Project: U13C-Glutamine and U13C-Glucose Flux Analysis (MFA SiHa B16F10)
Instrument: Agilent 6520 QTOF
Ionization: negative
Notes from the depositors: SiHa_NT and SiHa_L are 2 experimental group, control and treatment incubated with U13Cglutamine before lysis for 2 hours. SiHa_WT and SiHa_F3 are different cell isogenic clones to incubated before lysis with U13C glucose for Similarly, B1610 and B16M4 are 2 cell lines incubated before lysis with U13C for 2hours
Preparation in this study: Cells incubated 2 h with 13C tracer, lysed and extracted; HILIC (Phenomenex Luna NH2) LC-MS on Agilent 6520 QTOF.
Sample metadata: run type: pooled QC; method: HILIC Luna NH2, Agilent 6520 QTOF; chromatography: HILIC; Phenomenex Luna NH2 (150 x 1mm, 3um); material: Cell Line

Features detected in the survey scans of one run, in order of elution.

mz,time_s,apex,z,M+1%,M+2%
138.936,1829,1.2e3,-,-,-
332.271,1830,1.4e3,-,-,-
415.876,1830,1.4e3,-,-,-
132.937,1830,1.2e3,-,-,-
177.041,1832,2.9e3,-,-,-
264.010,1832,1.8e3,-,-,-
519.854,1832,1.5e3,-,-,-
358.991,1833,1.2e3,-,-,-
820.597,1834,2.0e3,-,-,-
345.013,1834,1.5e3,-,-,-
413.866,1835,1.3e3,-,-,-
93.036,1837,1.5e3,-,-,-
290.063,1837,1.2e3,-,-,-
291.099,1839,1.2e3,-,-,-
116.963,1840,2.0e3,-,-,-
519.849,1842,1.6e3,-,-,-
196.993,1843,1.2e3,-,-,-
270.882,1844,1.9e3,-,-,-
253.019,1846,3.0e3,-,-,-
982.999,1847,1.5e3,-,-,-
120.032,1847,1.2e3,-,-,-
249.030,1848,2.2e3,-,-,-
872.677,1848,1.7e3,-,-,-
233.046,1849,1.7e3,-,-,-
209.069,1850,1.5e3,-,-,-
311.904,1850,1.5e3,-,-,-
357.997,1851,1.6e3,-,-,-
209.068,1851,1.5e3,-,-,-
444.962,1851,1.2e3,-,-,-
291.099,1852,1.3e3,-,-,-
264.008,1853,1.7e3,-,-,-
288.915,1855,1.3e3,-,-,-
263.102,1856,1.3e3,-,-,-
517.853,1857,1.8e3,-,-,-
297.030,1858,1.4e3,-,-,-
334.146,1858,1.2e3,-,-,-
264.005,1859,1.8e3,-,-,-
465.155,1859,1.8e3,-,-,-
882.592,1859,1.2e3,-,-,-
415.875,1860,1.3e3,-,-,-
272.103,1860,1.2e3,-,-,-
872.660,1861,1.5e3,-,-,-
306.077,1862,1.6e3,-,-,-
286.099,1865,1.2e3,-,-,-
202.055,1865,1.2e3,-,-,-
850.615,1867,1.6e3,-,-,-
277.123,1867,1.3e3,-,-,-
249.029,1868,1.9e3,-,-,-
249.033,1869,1.9e3,-,-,-
311.903,1869,1.2e3,-,-,-
272.100,1870,1.4e3,-,-,-
261.126,1870,1.2e3,-,-,-
132.937,1872,1.3e3,-,-,-
120.036,1873,1.4e3,-,-,-
849.612,1874,3.4e3,-,-,-
847.629,1876,4.3e3,-,-,-
233.047,1876,1.6e3,-,-,-
465.158,1876,1.5e3,-,-,-
288.911,1877,1.3e3,-,-,-
120.039,1878,1.2e3,-,-,-
138.936,1879,1.3e3,-,-,-
345.015,1879,1.2e3,-,-,-
294.891,1880,1.9e3,-,-,-
983.000,1880,1.5e3,-,-,-
253.022,1885,2.8e3,-,-,-
196.907,1885,1.5e3,-,-,-
260.919,1885,1.3e3,-,-,-
330.993,1888,1.5e3,-,-,-
352.861,1891,1.9e3,-,-,-
209.069,1891,1.4e3,-,-,-
982.992,1892,1.4e3,-,-,-
874.639,1897,1.6e3,-,-,-
729.562,1898,2.6e3,-,-,-
233.046,1898,1.6e3,-,-,-
325.030,1899,1.9e3,-,-,-
233.049,1899,1.6e3,-,-,-
194.935,1900,3.0e3,-,-,-
409.241,1900,1.4e3,-,-,-
460.971,1901,1.2e3,-,-,-
194.906,1902,4.2e3,-,-,-
297.029,1902,1.5e3,-,-,-
157.123,1902,1.4e3,-,-,-
195.037,1903,1.2e3,-,-,-
311.905,1903,1.2e3,-,-,-
345.014,1904,1.2e3,-,-,-
294.890,1905,1.7e3,-,-,-
983.000,1908,1.6e3,-,-,-
325.031,1909,2.2e3,-,-,-
120.036,1909,1.2e3,-,-,-
253.021,1911,2.9e3,1,19,-
202.054,1912,1.2e3,-,-,-
872.650,1913,1.5e3,-,-,-
143.108,1913,1.2e3,-,-,-
367.244,1915,1.5e3,-,-,-
209.069,1915,1.3e3,-,-,-
443.131,1916,1.3e3,-,-,-
265.007,1916,1.2e3,-,-,-
406.159,1917,1.8e3,-,-,-
312.984,1918,1.6e3,-,-,-
272.102,1918,1.4e3,-,-,-
288.911,1919,1.3e3,-,-,-
210.924,1920,3.3e3,-,-,-
291.101,1922,1.4e3,-,-,-
297.026,1922,1.2e3,-,-,-
260.919,1923,1.5e3,-,-,-
285.047,1926,3.2e3,-,-,-
297.030,1926,1.3e3,-,-,-
334.144,1928,1.4e3,-,-,-
754.574,1931,1.4e3,-,-,-
578.817,1932,1.4e3,-,-,-
209.070,1933,1.4e3,-,-,-
290.060,1934,1.3e3,-,-,-
93.036,1935,1.2e3,-,-,-
194.934,1938,3.0e3,-,-,-
293.892,1938,1.9e3,-,-,-
288.910,1938,1.2e3,-,-,-
291.099,1939,1.8e3,-,-,-
538.947,1939,1.3e3,1,48,-
465.155,1940,1.3e3,-,-,-
249.028,1942,2.1e3,-,-,-
274.880,1943,2.3e3,-,-,-
293.890,1943,1.6e3,-,-,-
297.027,1944,1.3e3,-,-,-
196.995,1944,1.2e3,-,-,-
997.014,1946,1.5e3,-,-,-
195.035,1948,1.5e3,-,-,-
196.906,1948,1.2e3,-,-,-
234.923,1949,1.7e3,-,-,-
465.152,1949,1.4e3,-,-,-
414.872,1950,2.7e3,-,-,-
291.101,1950,1.3e3,-,-,-
334.146,1950,1.2e3,-,-,-
192.905,1953,1.4e3,-,-,-
578.813,1953,1.4e3,-,-,-
192.904,1956,1.4e3,-,-,-
517.852,1956,1.2e3,-,-,-
264.008,1957,1.5e3,-,-,-
173.076,1958,1.2e3,-,-,-
257.925,1960,2.0e3,-,-,-
392.293,1961,1.9e3,-,-,-
249.032,1962,2.3e3,-,-,-
193.055,1963,3.6e3,-,-,-
367.244,1964,1.3e3,1,29,-
443.127,1966,1.2e3,-,-,-
233.048,1970,1.6e3,-,-,-
448.988,1971,1.2e3,-,-,-
286.101,1971,1.2e3,-,-,-
120.036,1972,1.2e3,-,-,-
297.026,1973,1.2e3,-,-,-
265.007,1974,1.2e3,-,-,-
174.057,1975,1.5e3,-,-,-
254.906,1975,1.2e3,-,-,-
465.154,1976,1.6e3,-,-,-
345.012,1976,1.2e3,-,-,-
233.046,1977,1.7e3,-,-,-
176.926,1977,1.2e3,-,-,-
476.841,1979,1.3e3,-,-,-
318.148,1980,1.4e3,-,-,-
872.650,1981,1.3e3,-,-,-
460.969,1981,1.2e3,-,-,-
194.936,1982,2.9e3,-,-,-
357.996,1983,1.2e3,-,-,-
195.031,1983,1.2e3,-,-,-
177.042,1984,2.6e3,-,-,-
120.039,1984,1.4e3,-,-,-
247.044,1986,4.0e3,-,-,-
235.181,1986,1.5e3,-,-,-
291.097,1987,1.3e3,-,-,-
209.068,1989,1.5e3,-,-,-
270.881,1990,1.7e3,-,-,-
288.911,1992,1.2e3,-,-,-
194.934,1994,3.1e3,-,-,-
194.906,1996,4.0e3,1,17,-
249.033,1996,2.1e3,-,-,-
358.876,1997,1.3e3,-,-,-
194.936,1999,2.6e3,-,-,-
312.907,2004,1.7e3,-,-,-
264.007,2006,1.2e3,-,-,-
260.922,2007,1.2e3,-,-,-
306.075,2013,1.2e3,-,-,-
249.033,2016,2.3e3,-,-,-
233.047,2016,1.9e3,-,-,-
234.924,2016,1.5e3,-,-,-
264.010,2019,1.3e3,-,-,-
330.914,2021,1.2e3,-,-,-
194.907,2022,4.3e3,-,-,-
465.160,2023,1.5e3,-,-,-
194.936,2024,2.8e3,-,-,-
255.233,2025,2.4e3,1,23,-
173.077,2025,1.3e3,-,-,-
290.061,2026,1.3e3,-,-,-
272.103,2026,1.2e3,-,-,-
318.148,2027,1.3e3,-,-,-
439.879,2028,1.3e3,-,-,-
210.924,2030,2.6e3,-,-,-
253.021,2032,2.6e3,1,25,17
259.922,2032,1.5e3,-,-,-
227.201,2032,1.2e3,-,-,-
398.861,2033,1.3e3,-,-,-
210.928,2034,2.5e3,-,-,-
249.031,2034,2.4e3,-,-,-
177.040,2035,2.2e3,-,-,-
168.964,2035,1.4e3,-,-,-
330.916,2038,1.3e3,-,-,-
264.009,2038,1.2e3,-,-,-
291.098,2039,1.5e3,-,-,-
277.121,2041,1.2e3,-,-,-
234.922,2043,1.5e3,-,-,-
195.034,2043,1.2e3,-,-,-
210.927,2045,2.8e3,-,-,-
297.030,2047,1.3e3,-,-,-
294.890,2050,1.5e3,-,-,-
297.027,2050,1.4e3,1,28,-
198.954,2050,1.2e3,-,-,-
330.992,2053,1.2e3,-,-,-
818.601,2055,1.4e3,-,-,-
249.029,2056,2.1e3,-,-,-
260.920,2058,1.3e3,-,-,-
443.128,2060,1.2e3,-,-,-
312.984,2062,1.4e3,-,-,-
880.023,2062,1.2e3,-,-,-
286.102,2064,1.2e3,-,-,-
257.927,2065,2.1e3,-,-,-
409.239,2067,1.2e3,-,-,-
194.936,2069,3.1e3,-,-,-
325.033,2071,1.7e3,1,32,-
249.029,2076,2.1e3,-,-,-
192.907,2076,1.3e3,-,-,-
176.982,2079,1.2e3,-,-,-
194.915,2081,4.0e3,-,-,-
210.928,2082,2.7e3,-,-,-
233.926,2082,1.4e3,-,-,-
820.593,2087,1.3e3,1,49,34
465.159,2088,1.4e3,-,-,-
330.994,2088,1.2e3,-,-,-
291.101,2089,1.3e3,-,-,-
249.030,2090,2.5e3,-,-,-
209.070,2093,1.3e3,-,-,-
